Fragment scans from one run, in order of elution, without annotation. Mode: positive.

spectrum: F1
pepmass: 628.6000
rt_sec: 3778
mz: [610.6519, 262.3024, 598.6854, 264.2927, 280.3017, 611.3090, 411.4215, 366.4112, 439.4535, 408.4709]
I: [100, 58, 15, 9, 5, 4, 4, 3, 3, 2]

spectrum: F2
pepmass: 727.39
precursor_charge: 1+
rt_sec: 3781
mz: [710.4260, 351.3869, 353.4366, 352.3687, 709.7302, 341.9292, 335.4010, 341.0677, 340.1110, 196.1586, 707.7428, 252.2425, 490.7101, 419.3552]
I: [100, 83, 63, 38, 28, 22, 13, 12, 10, 3, 3, 3, 3, 3]

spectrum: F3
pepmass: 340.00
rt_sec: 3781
mz: [340.0033, 276.0415, 130.9908, 196.9826, 218.9841, 121.0185, 104.0156, 263.0096, 124.0219, 216.9879, 168.9874, 230.0192]
I: [100, 21, 14, 5, 4, 2, 2, 1, 1, 1, 1, 1]

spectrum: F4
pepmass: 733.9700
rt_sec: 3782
mz: [184.0776, 715.7482, 592.6967, 184.9968, 673.7843, 716.7293, 677.5284, 675.7468, 687.7468, 697.7685]
I: [100, 12, 10, 6, 3, 3, 3, 3, 3, 2]

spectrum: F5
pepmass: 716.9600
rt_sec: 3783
mz: [698.7082, 699.6756, 661.5524, 184.1006, 575.5876, 681.7775, 657.7563, 656.7063, 660.5829, 680.8660, 707.9220, 627.6535, 605.5879, 364.2861]
I: [100, 75, 36, 17, 16, 16, 13, 12, 11, 9, 9, 8, 7, 6]

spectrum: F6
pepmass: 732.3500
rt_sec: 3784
mz: [184.0725, 732.3510]
I: [100, 71]

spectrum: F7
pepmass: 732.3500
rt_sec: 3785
mz: [184.0365, 714.7004, 713.8008, 675.5398, 676.4307, 475.3739]
I: [100, 7, 4, 3, 2, 2]

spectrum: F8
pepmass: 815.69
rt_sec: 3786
mz: [184.0497, 630.6155, 797.7678, 185.0470, 674.7065, 186.1661, 629.6776]
I: [100, 18, 17, 12, 4, 3, 2]

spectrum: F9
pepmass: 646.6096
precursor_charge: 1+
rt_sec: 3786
mz: [629.6027, 591.3855, 555.5128, 630.5562, 573.5280, 611.6364, 601.6703, 592.4574, 587.5201, 535.4503]
I: [100, 22, 8, 6, 5, 4, 2, 2, 2, 2]

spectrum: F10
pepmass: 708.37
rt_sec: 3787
mz: [184.0725, 495.2628, 551.3258, 607.3881, 185.0761, 339.3246, 439.2006, 186.0771, 663.4502, 124.9997, 231.0770, 226.0278]
I: [100, 77, 74, 34, 20, 8, 7, 6, 5, 4, 2, 2]

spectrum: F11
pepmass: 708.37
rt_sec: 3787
mz: [663.5040, 690.7123, 184.0758, 607.4855, 691.7221, 689.8307, 351.3717, 673.6681]
I: [100, 9, 6, 4, 4, 4, 3, 2]

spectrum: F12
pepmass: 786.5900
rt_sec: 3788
mz: [645.6846, 184.0384, 644.7221, 643.6764, 624.6853, 749.7082, 750.7069, 768.8179, 368.4287, 767.8524]
I: [100, 65, 28, 9, 6, 5, 5, 4, 3, 2]

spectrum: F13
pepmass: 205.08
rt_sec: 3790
mz: [163.1487, 177.0895, 185.9494]
I: [100, 99, 86]

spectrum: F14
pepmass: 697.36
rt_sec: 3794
mz: [311.3630, 323.3475, 680.4345, 679.7471, 641.5978, 678.8192, 340.0154, 661.8195, 386.3924, 660.7693, 640.7953, 310.6973, 585.4567, 639.8694]
I: [100, 57, 41, 36, 34, 22, 14, 5, 5, 3, 3, 3, 3, 2]

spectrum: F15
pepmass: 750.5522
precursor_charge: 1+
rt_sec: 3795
mz: [184.0725, 371.0448, 372.0478, 185.0761, 387.2877, 361.2714, 186.0771, 95.0846, 390.2726, 93.0694, 364.2619, 109.1003, 124.9995]
I: [100, 67, 25, 21, 14, 7, 6, 3, 2, 2, 2, 2, 2]

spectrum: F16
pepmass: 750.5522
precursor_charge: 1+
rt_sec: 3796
mz: [371.0385, 184.0473, 390.3000, 364.2556, 372.0135, 732.7150, 387.3022, 361.3430, 185.0572, 733.6278, 609.7001, 731.8539, 565.6929, 694.6427]
I: [100, 55, 50, 42, 34, 24, 13, 12, 11, 10, 9, 8, 8, 7]

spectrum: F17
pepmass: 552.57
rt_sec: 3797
mz: [535.5623, 534.7295, 496.3221, 506.5972, 517.5861, 495.3942, 452.5088, 494.4935, 533.7805, 367.3568, 325.4031, 297.3357, 286.3326, 283.3337]
I: [100, 57, 34, 13, 13, 6, 4, 4, 3, 3, 3, 3, 3, 3]

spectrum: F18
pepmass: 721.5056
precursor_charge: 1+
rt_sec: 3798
mz: [184.0384, 703.7277, 704.7207, 686.8464, 702.8102, 580.6534, 665.3477, 661.6923, 675.7542, 185.1299, 660.8148, 313.2784, 256.2674, 312.2834]
I: [100, 45, 33, 25, 18, 14, 12, 8, 7, 6, 6, 5, 5, 5]

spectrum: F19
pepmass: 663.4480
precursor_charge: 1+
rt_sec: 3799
mz: [496.2666, 495.2635, 440.2044, 552.3295, 439.2009, 384.1428, 383.1395, 551.3250, 608.3924]
I: [100, 42, 41, 28, 26, 7, 6, 6, 5]

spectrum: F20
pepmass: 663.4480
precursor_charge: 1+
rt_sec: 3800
mz: [608.4911, 607.7497, 647.6268, 552.4231, 629.6525, 646.7921, 551.4221, 606.9176, 341.3748]
I: [100, 18, 14, 13, 8, 4, 4, 2, 2]

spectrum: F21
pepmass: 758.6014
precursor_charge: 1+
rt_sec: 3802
mz: [392.2538, 364.2374, 446.3163, 740.6425, 395.3637, 367.3042, 313.2689, 617.5947, 474.3426, 266.2957, 364.8541, 446.9465, 184.0796, 392.9961]
I: [100, 98, 92, 40, 36, 27, 10, 8, 4, 4, 4, 3, 3, 3]

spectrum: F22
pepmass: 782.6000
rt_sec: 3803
mz: [392.3085, 420.3464, 391.3966, 764.6890, 363.2700, 641.6283, 738.6042, 601.6588, 364.2394, 474.3588, 390.3521, 294.3222, 739.6939, 723.5733]
I: [100, 56, 39, 24, 13, 10, 4, 4, 4, 3, 3, 3, 3, 3]

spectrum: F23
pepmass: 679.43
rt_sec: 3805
mz: [511.2403, 184.0723, 619.6448, 309.2756, 567.3482, 623.4042, 549.3073, 109.0994, 217.1228, 281.2664, 566.3419, 280.2622, 472.2135, 578.1453]
I: [100, 67, 62, 61, 54, 45, 35, 32, 27, 26, 25, 25, 21, 21]

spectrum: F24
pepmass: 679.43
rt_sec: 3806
mz: [623.3986, 567.2958, 661.6974, 662.6068, 660.6935, 621.8113]
I: [100, 29, 13, 4, 4, 2]

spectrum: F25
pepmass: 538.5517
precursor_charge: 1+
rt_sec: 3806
mz: [239.2356, 267.2668, 520.5407, 300.3250, 282.3144, 272.2942, 298.3091, 254.2826, 510.5492, 123.1161, 109.1005, 508.5427, 95.0850, 97.1001]
I: [100, 100, 85, 59, 36, 34, 28, 28, 22, 22, 19, 19, 15, 15]

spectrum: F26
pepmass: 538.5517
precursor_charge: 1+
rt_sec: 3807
mz: [503.4933, 521.4404, 520.5479, 267.2538, 300.2822, 485.4759, 239.2251, 464.5031, 282.3205, 167.1062, 504.9295, 272.2822, 123.1060, 492.5638]
I: [100, 68, 63, 9, 9, 9, 9, 8, 7, 6, 6, 5, 5, 4]

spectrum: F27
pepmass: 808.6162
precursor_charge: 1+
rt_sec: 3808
mz: [389.3034, 417.3344, 184.0726, 420.3221, 363.2881, 322.3454, 121.1006, 95.0848, 392.2902, 446.3372, 93.0692, 135.1163, 107.0849, 119.0850]
I: [100, 30, 24, 20, 19, 12, 10, 9, 8, 8, 7, 6, 6, 5]

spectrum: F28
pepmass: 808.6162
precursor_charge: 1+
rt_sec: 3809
mz: [420.3377, 446.3644, 392.2906, 389.3591, 790.6866, 417.4041, 667.7123, 363.3217, 418.3823, 390.3363, 421.1387, 322.3924]
I: [100, 40, 37, 32, 24, 15, 10, 7, 4, 2, 2, 2]

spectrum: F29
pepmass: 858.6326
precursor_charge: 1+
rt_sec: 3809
mz: [385.2719, 474.3684, 184.0725, 376.3919, 91.0535, 93.0691, 131.0848, 105.0692, 119.0849, 117.0691, 107.0848, 133.1006, 95.0848, 145.1004]
I: [100, 30, 29, 20, 8, 8, 7, 7, 7, 5, 5, 5, 5, 4]

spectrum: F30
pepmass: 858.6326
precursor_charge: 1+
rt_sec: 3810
mz: [474.3896, 385.3101, 840.7178, 475.0425, 717.6876]
I: [100, 18, 13, 3, 3]

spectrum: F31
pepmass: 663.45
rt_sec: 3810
mz: [551.3256, 495.2628, 607.3875, 663.4501, 439.2007]
I: [100, 64, 59, 17, 4]

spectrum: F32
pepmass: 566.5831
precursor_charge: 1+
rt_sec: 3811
mz: [267.2670, 548.5737, 312.3246, 566.5837, 280.2986, 296.2934, 549.5773, 268.2706, 294.3143, 95.0848, 300.3248, 298.3088, 109.1006, 284.2936]
I: [100, 34, 16, 14, 12, 9, 6, 5, 5, 5, 5, 4, 4, 4]

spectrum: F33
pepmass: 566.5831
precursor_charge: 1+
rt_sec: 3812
mz: [267.2738, 548.6202, 312.3500, 300.3475, 298.3306, 549.5548, 294.3458, 295.3271, 282.2899, 280.2908]
I: [100, 71, 26, 17, 12, 6, 5, 4, 4, 3]

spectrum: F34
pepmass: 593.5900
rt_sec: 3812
mz: [310.3088, 327.3352, 309.3250, 593.5966, 575.5887]
I: [100, 77, 40, 15, 2]

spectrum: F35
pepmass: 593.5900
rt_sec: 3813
mz: [309.3345, 327.3615, 576.5970, 310.2803, 575.6221]
I: [100, 31, 21, 20, 18]

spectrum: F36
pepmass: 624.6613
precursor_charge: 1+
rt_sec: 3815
mz: [606.7531, 607.6818, 566.6313, 368.4150, 588.7052, 296.3416, 605.6971, 369.3060, 568.3594, 589.6821]
I: [100, 47, 14, 9, 8, 6, 6, 5, 4, 4]

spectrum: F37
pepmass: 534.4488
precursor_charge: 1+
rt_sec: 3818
mz: [516.5984, 517.5328, 476.4795, 478.5674, 296.2993, 502.5709, 450.5529, 498.3499, 268.3316, 499.5017, 366.3810, 488.5522, 282.2547, 284.2508]
I: [100, 13, 8, 5, 5, 4, 4, 4, 4, 4, 4, 3, 3, 3]

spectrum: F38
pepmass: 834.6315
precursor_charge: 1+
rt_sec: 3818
mz: [184.0723, 389.3028, 348.3607, 95.0848, 93.0691, 283.2617, 121.1004, 91.0534, 119.0848, 446.3360, 107.0848, 105.0692, 133.1004, 109.1003]
I: [100, 85, 53, 29, 29, 28, 26, 24, 24, 23, 22, 20, 18, 17]

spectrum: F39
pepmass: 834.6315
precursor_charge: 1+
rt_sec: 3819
mz: [446.3367, 389.3375, 816.7050, 392.3175, 472.3799, 443.3487, 693.6682, 474.4259, 449.3879, 446.9529, 418.3721, 448.3606, 283.3393, 450.4475]
I: [100, 25, 22, 18, 14, 11, 9, 7, 5, 4, 3, 3, 2, 2]

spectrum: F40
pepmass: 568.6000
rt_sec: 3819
mz: [568.5984, 268.2708, 267.2673, 549.5781, 313.3283, 550.5844, 312.3249, 269.2738, 296.3296, 299.3128, 298.3094, 300.3252, 301.3283, 295.3188]
I: [100, 17, 15, 9, 3, 3, 3, 2, 2, 2, 2, 1, 1, 1]

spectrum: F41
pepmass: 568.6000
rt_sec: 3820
mz: [268.3144, 549.6342, 550.6219, 300.3379, 313.3821, 296.3491, 301.3459, 312.3663, 299.2973, 298.3177, 269.2792, 532.5970, 295.3477, 551.6733]
I: [100, 84, 50, 22, 21, 20, 20, 18, 17, 15, 13, 9, 7, 6]

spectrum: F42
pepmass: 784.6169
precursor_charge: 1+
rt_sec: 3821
mz: [395.3497, 339.2876, 390.2749, 367.3189, 184.0724, 393.3342, 421.3658, 313.2722, 446.3373, 311.2567, 292.2985, 95.0848, 97.1004, 321.3134]
I: [100, 58, 18, 16, 16, 15, 13, 12, 10, 10, 6, 6, 5, 5]

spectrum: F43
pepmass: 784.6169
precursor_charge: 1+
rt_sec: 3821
mz: [390.2876, 446.3731, 643.6419, 395.4016, 766.7066, 418.3149, 392.3054, 472.3840, 364.2830, 474.3787, 339.3013, 393.3319, 421.4009, 390.9917]
I: [100, 62, 33, 30, 29, 16, 15, 14, 13, 12, 10, 7, 6, 3]

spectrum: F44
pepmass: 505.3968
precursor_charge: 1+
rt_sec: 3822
mz: [487.5252, 488.4576, 151.1404, 193.2098, 123.1570, 393.4446, 109.0605, 469.5430, 407.4933, 323.3941, 235.2179, 351.3670, 447.4150, 165.1825]
I: [100, 30, 12, 12, 11, 8, 7, 6, 6, 5, 5, 5, 5, 4]

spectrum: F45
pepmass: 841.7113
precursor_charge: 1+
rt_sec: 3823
mz: [184.0418, 823.7644, 656.6076, 700.7789]
I: [100, 30, 13, 3]

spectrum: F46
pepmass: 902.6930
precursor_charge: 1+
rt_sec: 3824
mz: [184.0334, 842.7141, 884.8386, 761.6376, 717.6844, 885.7731, 309.3446, 843.7207, 592.5296, 719.7121, 883.8395]
I: [100, 11, 11, 10, 6, 5, 5, 5, 5, 4, 2]

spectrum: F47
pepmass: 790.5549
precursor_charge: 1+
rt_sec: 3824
mz: [184.0724, 185.0759, 605.5474, 186.0766, 124.9991]
I: [100, 13, 11, 4, 3]

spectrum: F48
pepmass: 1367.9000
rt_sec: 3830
mz: [802.7572, 1350.0376, 1147.0269, 971.6805, 1164.8699, 1332.3868, 340.9672, 984.9706, 1200.3969, 881.9149, 940.0367, 1336.5198, 1256.3882, 566.6060]
I: [100, 30, 12, 12, 9, 7, 7, 6, 5, 5, 5, 5, 5, 5]

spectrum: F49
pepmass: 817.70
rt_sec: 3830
mz: [184.0479, 799.7565, 185.0277, 186.0364, 632.5693]
I: [100, 32, 27, 9, 3]

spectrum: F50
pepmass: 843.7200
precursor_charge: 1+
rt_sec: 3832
mz: [184.0729, 825.8033, 185.0812, 186.0473, 658.6810, 783.9105]
I: [100, 42, 24, 8, 6, 3]

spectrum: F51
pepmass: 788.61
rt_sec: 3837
mz: [184.0278, 647.6686, 603.5746, 770.7961, 646.6698, 769.8622, 185.0411, 645.6851]
I: [100, 43, 35, 9, 7, 4, 3, 3]

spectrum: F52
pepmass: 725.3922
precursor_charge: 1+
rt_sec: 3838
mz: [351.3573, 708.4111, 707.7991, 333.3562, 339.9659, 706.7385, 669.5115, 365.3198, 538.4948, 364.2469, 706.1246]
I: [100, 46, 38, 25, 21, 13, 9, 5, 3, 3, 3]

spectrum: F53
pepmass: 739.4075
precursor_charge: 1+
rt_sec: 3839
mz: [365.2999, 722.2424, 347.3426, 339.9516, 615.6334, 614.6752, 370.4195, 593.6275, 720.9491, 337.2435, 720.2081, 619.6749, 683.5423, 264.2394]
I: [100, 50, 29, 22, 8, 8, 7, 4, 4, 4, 3, 3, 2, 2]

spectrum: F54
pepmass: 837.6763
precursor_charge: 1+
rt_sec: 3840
mz: [654.6124, 146.9811, 655.6161, 184.0725, 614.6198, 778.6042, 392.3868, 779.6089, 615.6248]
I: [100, 36, 28, 14, 8, 7, 3, 2, 2]

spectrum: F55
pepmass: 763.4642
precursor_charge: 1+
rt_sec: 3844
mz: [407.4291, 389.4162, 746.3570, 184.0503, 321.9972, 621.7275, 622.7141, 578.6697, 620.6931, 745.0634, 185.0728, 665.7308]
I: [100, 44, 41, 35, 22, 19, 17, 8, 6, 4, 4, 2]

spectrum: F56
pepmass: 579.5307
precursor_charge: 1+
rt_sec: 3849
mz: [579.5315, 95.0848, 109.1005, 123.1162, 97.1004, 239.2357, 137.1318, 111.1162, 267.2668, 151.1474, 221.2253, 165.1630, 125.1319, 249.2568]
I: [100, 46, 34, 22, 20, 15, 10, 10, 9, 4, 3, 3, 3, 2]

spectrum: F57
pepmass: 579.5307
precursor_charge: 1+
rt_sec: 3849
mz: [239.2302, 267.2515, 561.6512, 137.1447, 562.6107, 123.1271, 560.6284, 249.2588, 221.2280, 151.1326, 165.1609, 125.1601, 295.3695]
I: [100, 79, 33, 20, 18, 17, 16, 13, 12, 11, 10, 6, 4]

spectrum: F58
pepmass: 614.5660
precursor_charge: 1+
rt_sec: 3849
mz: [551.5921, 264.2677, 399.4010, 371.3691, 385.3839, 427.4317, 413.4157, 297.3342, 558.4182, 398.4001, 370.3653, 353.3949, 392.3885, 384.3831]
I: [100, 50, 33, 33, 30, 24, 20, 19, 18, 18, 17, 16, 13, 12]

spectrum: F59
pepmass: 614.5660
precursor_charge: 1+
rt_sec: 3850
mz: [579.5400, 551.6366, 341.2870, 313.2880, 597.5786, 596.7749, 385.4419, 558.5275, 595.6334, 399.4116, 371.4183, 353.4304, 398.4445, 427.5112]
I: [100, 78, 51, 40, 31, 20, 9, 7, 7, 7, 6, 4, 4, 4]

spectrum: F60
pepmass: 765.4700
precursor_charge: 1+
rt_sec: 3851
mz: [407.4304, 409.4352, 408.4409, 748.5679, 747.9475, 389.3942, 390.4362, 580.6381, 709.5851, 391.4771, 322.1262, 324.0977, 746.6993, 619.7568]
I: [100, 70, 54, 53, 49, 37, 24, 23, 18, 17, 17, 17, 16, 14]

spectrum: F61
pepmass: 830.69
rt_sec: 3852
mz: [183.9907, 185.0099, 787.5319, 689.6183, 186.0424, 812.7890, 645.5858]
I: [100, 24, 14, 9, 7, 5, 3]

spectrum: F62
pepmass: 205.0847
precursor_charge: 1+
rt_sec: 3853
mz: [138.1634, 107.0845, 150.1134, 121.0984]
I: [100, 99, 89, 81]

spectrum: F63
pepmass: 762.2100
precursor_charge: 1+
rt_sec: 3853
mz: [184.0726, 149.0441, 283.0473, 185.0761, 281.0500, 343.0142, 417.0328, 301.0578, 221.0837, 361.0248, 282.0504, 357.0664, 299.0602, 419.0302]
I: [100, 13, 13, 11, 10, 10, 8, 8, 8, 7, 6, 6, 6, 5]

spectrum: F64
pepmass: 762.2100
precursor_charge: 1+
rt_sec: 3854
mz: [620.6987, 507.1453, 505.1210, 184.0765, 283.0517, 621.6967, 281.0857, 506.1567, 431.1194, 282.0986, 433.1224, 284.0494, 432.1241, 577.6475]
I: [100, 62, 62, 58, 56, 44, 39, 37, 35, 32, 21, 19, 19, 15]

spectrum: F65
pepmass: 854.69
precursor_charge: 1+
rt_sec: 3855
mz: [184.0276, 795.6953, 713.7167, 185.0624, 836.8531, 794.7243]
I: [100, 13, 10, 5, 5, 4]

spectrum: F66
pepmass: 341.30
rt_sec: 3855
mz: [285.3051, 267.3039, 95.1046, 97.1266, 109.0994, 81.1042, 249.2618, 111.1349, 137.1176, 151.1653, 324.9143, 125.1454, 326.0898, 165.1635]
I: [100, 49, 31, 29, 27, 21, 16, 15, 13, 10, 8, 7, 5, 3]

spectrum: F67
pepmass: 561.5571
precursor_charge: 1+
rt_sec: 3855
mz: [109.1006, 137.1319, 123.1163, 95.0848, 97.1005, 111.1162, 151.1474, 183.1372, 165.1630, 543.5475, 179.1787, 165.1267, 125.1319, 113.0590]
I: [100, 92, 91, 66, 50, 46, 45, 44, 35, 33, 31, 24, 21, 20]

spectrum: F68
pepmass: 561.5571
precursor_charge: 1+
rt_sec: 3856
mz: [543.5627, 561.5633, 421.3837, 477.4489, 435.3976, 407.3820, 393.3858, 379.3235, 463.4343, 365.3535, 351.2969, 337.3344, 491.4528, 449.4374]
I: [100, 22, 14, 14, 13, 13, 12, 11, 11, 11, 10, 10, 10, 10]

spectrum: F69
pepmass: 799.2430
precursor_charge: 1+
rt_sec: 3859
mz: [739.6736, 657.6992, 184.0378, 781.8213, 658.7239, 740.6912, 780.8152, 615.6862, 185.0894, 738.7463, 763.7131, 643.7579, 741.7871, 616.7996]
I: [100, 76, 67, 48, 45, 32, 24, 14, 8, 8, 7, 6, 6, 5]

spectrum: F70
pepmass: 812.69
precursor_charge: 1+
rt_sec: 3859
mz: [794.7325, 671.6890, 632.6981, 511.4316, 627.6192, 393.3225, 777.7244, 184.0858, 650.6658, 392.3390, 607.6763, 420.4147, 474.3950, 419.4179]
I: [100, 48, 17, 13, 12, 8, 8, 8, 7, 6, 6, 5, 5, 4]

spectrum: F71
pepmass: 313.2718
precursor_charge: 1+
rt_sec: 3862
mz: [257.2769, 239.2264, 95.1031, 109.1086, 81.0797, 123.0903, 137.1205, 97.1140, 295.1964, 125.1138, 85.0993, 151.1079, 165.1930, 139.0450]
I: [100, 83, 35, 30, 30, 26, 16, 14, 14, 11, 10, 8, 8, 5]

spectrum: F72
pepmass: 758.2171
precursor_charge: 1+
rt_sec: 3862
mz: [281.0499, 341.0161, 299.0604, 149.0441, 415.0349, 359.0269, 221.0833, 355.0685, 225.0420, 147.0650, 429.0867, 239.0940, 344.9747, 326.9646]
I: [100, 72, 66, 56, 54, 50, 48, 42, 26, 20, 17, 15, 13, 12]

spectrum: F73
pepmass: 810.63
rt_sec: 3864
mz: [419.3500, 184.0725, 337.2724, 392.2904, 339.2875, 313.2722, 421.3656, 669.6149, 393.3344, 365.3031, 447.3811, 294.3137, 95.0848, 474.3688]
I: [100, 25, 17, 17, 13, 12, 9, 6, 6, 5, 4, 4, 4, 4]

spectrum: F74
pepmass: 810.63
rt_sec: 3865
mz: [392.2677, 419.3645, 669.6509, 792.6876, 474.3616, 498.3712, 472.3629, 390.2938, 418.3513, 446.3535, 449.3754, 294.3225, 393.0842, 448.3373]
I: [100, 44, 40, 26, 21, 16, 16, 8, 7, 6, 5, 5, 4, 4]

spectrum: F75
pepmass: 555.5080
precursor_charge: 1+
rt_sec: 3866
mz: [201.1403, 173.1186, 538.5892, 537.5647, 219.1608, 145.0979, 243.2456, 202.1104, 536.6859, 499.4170, 520.5406, 158.0738]
I: [100, 29, 15, 14, 9, 7, 7, 6, 3, 3, 3, 3]

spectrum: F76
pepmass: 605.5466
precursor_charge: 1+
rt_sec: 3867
mz: [605.5492, 95.0848, 109.1005, 97.1004, 123.1162, 265.2513, 121.1005, 135.1162, 111.1161, 137.1318, 149.1318, 247.2408, 267.2670, 125.1317]
I: [100, 32, 26, 19, 14, 14, 12, 12, 12, 7, 7, 7, 7, 3]

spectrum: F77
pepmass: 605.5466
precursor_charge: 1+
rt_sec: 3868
mz: [265.2758, 587.6755, 341.3797, 267.2800, 586.7211, 321.3326, 247.2624, 293.2981, 531.5755, 569.6514, 151.1419, 588.7794, 249.1773, 349.3175]
I: [100, 88, 37, 35, 27, 23, 21, 21, 13, 12, 11, 10, 10, 9]

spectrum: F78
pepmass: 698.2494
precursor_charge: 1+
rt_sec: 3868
mz: [221.0833, 225.0419, 149.0441, 281.0498, 295.1015, 239.0939, 299.0603, 207.0314, 147.0649, 369.1200, 355.0684, 167.0546, 209.0106, 313.1120]
I: [100, 58, 44, 40, 35, 30, 27, 24, 16, 15, 9, 5, 4, 4]

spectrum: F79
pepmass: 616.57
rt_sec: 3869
mz: [262.2518, 283.2619, 264.2673, 280.2622, 311.2932, 265.2707, 250.2521, 248.2360, 297.2774, 598.5991, 266.2472, 123.1163, 121.1009, 95.0849]
I: [100, 38, 27, 20, 18, 18, 16, 16, 7, 7, 5, 4, 3, 3]

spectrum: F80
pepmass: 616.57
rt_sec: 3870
mz: [598.7019, 599.6359, 262.2611, 283.2420, 311.3123, 264.3318, 248.2888, 581.5916, 586.6117, 597.7634, 558.5568, 417.4352, 250.3120, 553.7653]
I: [100, 97, 31, 24, 11, 11, 8, 8, 7, 7, 6, 4, 4, 4]

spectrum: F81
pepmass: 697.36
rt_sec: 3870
mz: [323.2764, 679.7444, 680.4167, 311.2972, 678.8305, 339.9587, 639.7074, 305.3057, 641.5790, 312.2278, 640.6680, 566.6483, 677.9552, 638.8165]
I: [100, 87, 61, 56, 34, 27, 24, 19, 14, 13, 8, 7, 6, 5]

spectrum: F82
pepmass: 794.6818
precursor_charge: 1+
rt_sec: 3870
mz: [264.2674, 252.2678, 282.2780, 265.2707, 184.0727, 368.3874, 616.6372]
I: [100, 14, 14, 11, 4, 3, 3]

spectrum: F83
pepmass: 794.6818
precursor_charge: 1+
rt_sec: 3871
mz: [614.6602, 264.2716, 632.6771, 616.6665, 602.6352, 368.3842, 653.6473]
I: [100, 53, 27, 15, 5, 3, 2]

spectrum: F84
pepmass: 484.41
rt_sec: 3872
mz: [356.4326, 467.4795, 466.5305, 232.1797, 441.4998, 233.1731, 189.1939]
I: [100, 34, 11, 11, 3, 3, 2]

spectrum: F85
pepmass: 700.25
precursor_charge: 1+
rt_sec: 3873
mz: [221.0832, 225.0418, 149.0441, 281.0496, 222.0838, 223.0793, 239.0939, 295.1013, 299.0600, 207.0315, 147.0649, 283.0472, 227.0383, 297.0989]
I: [100, 60, 52, 32, 28, 28, 27, 26, 24, 23, 20, 19, 17, 16]

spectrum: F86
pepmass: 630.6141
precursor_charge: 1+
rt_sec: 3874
mz: [612.7072, 600.6934, 282.3276, 612.0832, 613.3925, 408.4422]
I: [100, 16, 6, 5, 3, 2]

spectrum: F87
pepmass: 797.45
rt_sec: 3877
mz: [780.3598, 423.4156, 616.6607, 779.0576, 265.2415, 184.0298, 615.7205, 264.2587, 634.6824, 617.6769, 614.6697, 738.6437, 656.5797, 266.2667]
I: [100, 65, 25, 10, 9, 8, 8, 8, 6, 5, 4, 4, 3, 3]

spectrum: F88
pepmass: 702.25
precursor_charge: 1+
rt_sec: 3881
mz: [685.0063, 371.1398, 297.0772, 223.0478, 221.0576, 683.6625, 373.1933, 372.1191, 295.0986, 296.1010, 370.1263, 222.1044, 298.0617, 445.1433]
I: [100, 46, 35, 31, 27, 24, 23, 21, 19, 16, 16, 15, 12, 11]

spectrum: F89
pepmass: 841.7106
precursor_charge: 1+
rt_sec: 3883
mz: [184.0359, 823.7825, 656.6186, 339.9774, 717.7708, 823.1636]
I: [100, 31, 16, 6, 3, 2]

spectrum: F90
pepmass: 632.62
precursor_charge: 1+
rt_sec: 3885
mz: [265.2707, 264.2676, 283.2812, 282.2781, 266.2740, 252.2677, 253.2713, 95.0849, 613.6076, 284.2841, 109.1007, 121.1006, 614.6122, 135.1164]
I: [100, 96, 23, 22, 22, 13, 12, 6, 6, 4, 4, 3, 3, 3]

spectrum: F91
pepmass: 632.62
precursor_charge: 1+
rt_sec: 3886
mz: [613.7253, 614.6559, 265.3157, 601.6451, 266.2931, 602.6830, 282.3294, 283.3323, 367.4347, 409.4478]
I: [100, 50, 40, 15, 7, 7, 5, 5, 3, 2]

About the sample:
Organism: Homo sapiens
Instrument: LTQ Orbitrap Velos
Treatment: mock infection
Extract: MPLEx chloroform phase (lipids)
Method: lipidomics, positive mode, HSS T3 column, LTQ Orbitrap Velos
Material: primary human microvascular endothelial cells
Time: 0 h
Project: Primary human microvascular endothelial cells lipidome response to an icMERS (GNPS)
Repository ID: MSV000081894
